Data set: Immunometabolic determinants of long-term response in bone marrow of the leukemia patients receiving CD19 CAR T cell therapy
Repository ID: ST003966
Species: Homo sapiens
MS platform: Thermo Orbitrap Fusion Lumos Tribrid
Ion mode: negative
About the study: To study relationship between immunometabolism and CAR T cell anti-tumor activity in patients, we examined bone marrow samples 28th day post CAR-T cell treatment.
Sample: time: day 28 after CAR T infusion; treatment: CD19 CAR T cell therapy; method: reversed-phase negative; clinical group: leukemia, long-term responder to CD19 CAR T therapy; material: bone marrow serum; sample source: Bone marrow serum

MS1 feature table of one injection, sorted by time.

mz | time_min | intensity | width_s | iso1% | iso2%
455.034 | 10.85 | 3.1e5 | 5 | - | -
370.177 | 10.85 | 3.0e5 | 5 | - | -
188.998 | 10.86 | 4.8e5 | 36 | - | -
194.988 | 10.89 | 3.6e5 | 16 | - | -
647.015 | 10.89 | 3.5e5 | 8 | - | -
421.030 | 10.90 | 3.4e5 | 4 | - | -
547.002 | 10.90 | 2.8e5 | 4 | - | -
369.174 | 10.91 | 1.2e6 | 23 | - | -
118.927 | 10.91 | 5.6e5 | 17 | - | -
536.404 | 10.91 | 4.7e5 | 7 | - | -
894.548 | 10.91 | 4.5e5 | 84 | - | -
246.981 | 10.91 | 4.3e5 | 53 | - | -
575.054 | 10.91 | 4.2e5 | 40 | - | -
516.993 | 10.91 | 3.9e5 | 8 | - | -
127.001 | 10.91 | 3.9e5 | 21 | - | -
204.989 | 10.91 | 3.6e5 | 61 | - | -
482.990 | 10.91 | 3.6e5 | 14 | - | -
294.982 | 10.91 | 3.4e5 | 12 | - | -
451.164 | 10.92 | 1.0e6 | 3 | - | -
609.039 | 10.92 | 5.6e5 | 21 | - | -
507.369 | 10.92 | 5.5e5 | 8 | - | -
433.333 | 10.92 | 5.5e5 | 4 | - | -
521.044 | 10.92 | 4.5e5 | 22 | - | -
816.532 | 10.92 | 4.2e5 | 38 | - | -
157.051 | 10.92 | 4.0e5 | 19 | - | -
511.256 | 10.92 | 4.0e5 | 15 | - | -
287.114 | 10.92 | 3.9e5 | 2 | - | -
587.036 | 10.92 | 3.8e5 | 9 | - | -
422.990 | 10.92 | 3.7e5 | 18 | - | -
451.343 | 10.92 | 3.7e5 | 3 | - | -
130.993 | 10.92 | 3.6e5 | 47 | - | -
349.029 | 10.92 | 3.5e5 | 5 | - | -
116.996 | 10.92 | 3.4e5 | 29 | - | -
599.036 | 10.92 | 3.1e5 | 8 | - | -
514.996 | 10.92 | 3.1e5 | 22 | - | -
465.037 | 10.92 | 3.0e5 | 5 | - | -
131.035 | 10.93 | 4.0e5 | 30 | - | -
154.993 | 10.93 | 3.4e5 | 15 | - | -
253.010 | 10.93 | 3.2e5 | 6 | - | -
128.997 | 10.94 | 4.1e5 | 44 | - | -
581.006 | 10.94 | 3.8e5 | 8 | - | -
205.009 | 10.95 | 4.1e5 | 33 | - | -
525.000 | 10.95 | 3.6e5 | 8 | - | -
192.989 | 10.95 | 3.1e5 | 4 | - | -
232.984 | 10.96 | 4.0e5 | 67 | - | -
455.034 | 10.96 | 3.3e5 | 7 | - | -
317.023 | 10.96 | 3.1e5 | 5 | - | -
190.994 | 10.96 | 3.1e5 | 3 | - | -
480.310 | 10.98 | 1.2e6 | 14 | - | -
625.050 | 10.98 | 3.8e5 | 8 | - | -
593.025 | 10.98 | 3.7e5 | 8 | - | -
675.046 | 11.00 | 3.8e5 | 7 | - | -
340.985 | 11.00 | 3.6e5 | 66 | - | -
510.253 | 11.01 | 1.3e6 | 33 | - | -
571.041 | 11.01 | 4.9e5 | 25 | - | -
621.039 | 11.01 | 4.1e5 | 16 | - | -
627.029 | 11.01 | 4.0e5 | 5 | - | -
583.002 | 11.01 | 3.9e5 | 11 | - | -
597.056 | 11.01 | 3.7e5 | 7 | - | -
581.045 | 11.01 | 3.7e5 | 8 | - | -
617.026 | 11.01 | 3.7e5 | 24 | - | -
270.981 | 11.01 | 3.4e5 | 51 | - | -
233.004 | 11.01 | 3.3e5 | 23 | - | -
419.317 | 11.02 | 1.3e6 | 8 | - | -
118.927 | 11.02 | 9.6e5 | 4 | - | -
399.327 | 11.02 | 7.7e5 | 3 | - | -
387.202 | 11.02 | 5.0e5 | 6 | - | -
395.033 | 11.02 | 4.9e5 | 15 | - | -
605.027 | 11.02 | 4.8e5 | 5 | - | -
343.140 | 11.02 | 4.5e5 | 2 | - | -
559.003 | 11.02 | 4.1e5 | 10 | - | -
559.473 | 11.03 | 1.0e6 | 9 | 35 | -
359.208 | 11.03 | 7.7e5 | 11 | - | -
493.390 | 11.03 | 7.4e5 | 9 | - | -
427.164 | 11.03 | 7.0e5 | 3 | - | -
231.087 | 11.03 | 6.9e5 | 11 | - | -
136.892 | 11.03 | 5.3e5 | 4 | - | -
325.184 | 11.03 | 4.9e5 | 6 | - | -
130.929 | 11.03 | 4.9e5 | 4 | - | -
186.999 | 11.03 | 4.5e5 | 29 | - | -
391.020 | 11.03 | 4.4e5 | 24 | - | -
550.996 | 11.03 | 4.0e5 | 8 | - | -
553.032 | 11.03 | 3.6e5 | 12 | - | -
547.003 | 11.03 | 3.6e5 | 7 | - | -
425.328 | 11.03 | 3.4e5 | 6 | - | -
395.317 | 11.04 | 8.2e5 | 2 | - | -
287.114 | 11.04 | 7.9e5 | 9 | - | -
273.098 | 11.04 | 6.9e5 | 11 | - | -
259.082 | 11.04 | 6.1e5 | 12 | - | -
473.282 | 11.04 | 6.0e5 | 8 | - | -
329.161 | 11.04 | 5.3e5 | 8 | - | -
539.429 | 11.04 | 4.9e5 | 5 | - | -
537.038 | 11.04 | 4.7e5 | 10 | - | -
427.040 | 11.04 | 4.6e5 | 11 | - | -
894.547 | 11.04 | 4.4e5 | 4 | - | -
551.015 | 11.04 | 4.2e5 | 14 | - | -
407.034 | 11.04 | 4.2e5 | 6 | - | -
297.153 | 11.04 | 4.2e5 | 7 | - | -
369.193 | 11.04 | 3.9e5 | 8 | - | -
599.015 | 11.04 | 3.8e5 | 12 | - | -
560.999 | 11.04 | 3.8e5 | 12 | - | -
142.929 | 11.04 | 3.7e5 | 4 | - | -
526.997 | 11.04 | 3.7e5 | 12 | - | -
366.983 | 11.04 | 3.5e5 | 17 | - | -
330.983 | 11.04 | 3.3e5 | 5 | - | -
453.359 | 11.05 | 1.2e6 | 5 | - | -
485.385 | 11.05 | 1.1e6 | 3 | - | -
132.868 | 11.05 | 8.1e5 | 35 | - | -
273.134 | 11.05 | 7.5e5 | 11 | - | -
577.484 | 11.05 | 5.4e5 | 23 | - | -
259.119 | 11.05 | 4.9e5 | 7 | - | -
503.035 | 11.05 | 4.9e5 | 16 | - | -
134.865 | 11.05 | 4.7e5 | 19 | - | -
433.030 | 11.05 | 4.0e5 | 23 | - | -
572.999 | 11.05 | 2.9e5 | 6 | - | -
497.385 | 11.07 | 4.8e5 | 2 | - | -
667.534 | 11.07 | 4.7e5 | 5 | - | -
613.031 | 11.07 | 3.4e5 | 4 | - | -
495.046 | 11.07 | 3.4e5 | 3 | - | -
801.548 | 11.08 | 4.4e5 | 5 | - | -
257.139 | 11.08 | 3.8e5 | 3 | - | -
174.049 | 11.08 | 3.4e5 | 3 | - | -
459.348 | 11.09 | 8.8e5 | 4 | - | -
365.246 | 11.09 | 6.7e5 | 2 | - | -
131.035 | 11.10 | 5.6e5 | 18 | - | -
159.066 | 11.10 | 5.4e5 | 35 | - | -
491.374 | 11.11 | 1.3e6 | 10 | - | -
215.092 | 11.11 | 1.1e6 | 10 | - | -
157.051 | 11.11 | 1.0e6 | 5 | - | -
243.087 | 11.11 | 6.1e5 | 7 | - | -
257.103 | 11.11 | 5.9e5 | 12 | - | -
229.108 | 11.11 | 5.8e5 | 8 | - | -
187.061 | 11.11 | 5.2e5 | 13 | - | -
409.333 | 11.11 | 5.0e5 | 4 | - | -
213.077 | 11.11 | 4.7e5 | 6 | - | -
271.119 | 11.11 | 4.5e5 | 8 | - | -
146.923 | 11.11 | 4.0e5 | 6 | - | -
229.072 | 11.11 | 3.8e5 | 4 | - | -
439.380 | 11.12 | 5.3e5 | 5 | - | -
471.348 | 11.12 | 5.3e5 | 10 | - | -
533.384 | 11.12 | 4.5e5 | 6 | - | -
343.140 | 11.12 | 3.5e5 | 4 | - | -
303.007 | 11.12 | 7.1e5 | 64 | - | -
665.042 | 11.12 | 3.8e5 | 22 | - | -
509.385 | 11.13 | 1.0e6 | 6 | - | -
495.046 | 11.13 | 4.0e5 | 9 | - | -
587.036 | 11.13 | 3.3e5 | 4 | - | -
525.056 | 11.14 | 4.3e5 | 15 | - | -
516.993 | 11.14 | 3.8e5 | 6 | - | -
130.929 | 11.14 | 3.6e5 | 5 | - | -
679.022 | 11.14 | 3.4e5 | 3 | - | -
531.047 | 11.14 | 3.3e5 | 5 | - | -
591.010 | 11.14 | 3.3e5 | 3 | - | -
315.027 | 11.14 | 3.2e5 | 4 | - | -
387.026 | 11.15 | 1.3e6 | 172 | - | -
521.044 | 11.16 | 4.1e5 | 11 | - | -
545.044 | 11.16 | 3.8e5 | 9 | - | -
589.448 | 11.17 | 8.6e5 | 8 | - | -
381.337 | 11.17 | 6.5e5 | 3 | - | -
557.457 | 11.17 | 6.0e5 | 18 | - | -
246.982 | 11.17 | 5.8e5 | 30 | - | -
397.332 | 11.17 | 5.7e5 | 6 | - | -
466.362 | 11.17 | 4.6e5 | 4 | - | -
441.037 | 11.17 | 4.3e5 | 25 | - | -
571.022 | 11.17 | 4.2e5 | 12 | - | -
639.029 | 11.17 | 3.8e5 | 11 | - | -
136.892 | 11.18 | 5.1e5 | 5 | - | -
591.028 | 11.18 | 4.6e5 | 9 | - | -
651.027 | 11.18 | 4.5e5 | 11 | - | -
497.061 | 11.18 | 3.6e5 | 5 | - | -
242.988 | 11.19 | 4.8e5 | 14 | - | -
627.029 | 11.19 | 4.1e5 | 6 | - | -
575.035 | 11.19 | 3.8e5 | 4 | - | -
258.981 | 11.22 | 4.6e5 | 15 | - | -
449.043 | 11.22 | 4.5e5 | 9 | - | -
537.038 | 11.22 | 4.4e5 | 8 | - | -
294.983 | 11.22 | 4.1e5 | 12 | - | -
573.038 | 11.22 | 4.0e5 | 14 | - | -
277.010 | 11.22 | 3.8e5 | 9 | - | -
349.029 | 11.22 | 3.3e5 | 5 | - | -
675.045 | 11.23 | 3.6e5 | 7 | - | -
212.998 | 11.24 | 4.5e5 | 17 | - | -
591.010 | 11.25 | 4.2e5 | 4 | - | -
200.998 | 11.26 | 3.5e5 | 11 | - | -
515.374 | 11.27 | 4.1e5 | 3 | - | -
435.348 | 11.29 | 6.2e5 | 4 | - | -
265.010 | 11.29 | 5.4e5 | 38 | - | -
245.003 | 11.29 | 5.3e5 | 17 | - | -
236.996 | 11.29 | 4.7e5 | 14 | - | -
190.994 | 11.29 | 4.7e5 | 13 | - | -
317.023 | 11.29 | 3.7e5 | 12 | - | -
273.017 | 11.30 | 1.1e6 | 59 | - | -
387.007 | 11.30 | 8.4e5 | 134 | - | -
260.997 | 11.30 | 5.9e5 | 34 | - | -
282.981 | 11.30 | 5.3e5 | 59 | - | -
647.052 | 11.30 | 4.4e5 | 5 | - | -
221.004 | 11.30 | 4.4e5 | 17 | - | -
307.000 | 11.31 | 1.1e6 | 84 | - | -
331.001 | 11.31 | 9.0e5 | 131 | - | -
335.014 | 11.31 | 8.7e5 | 53 | - | -
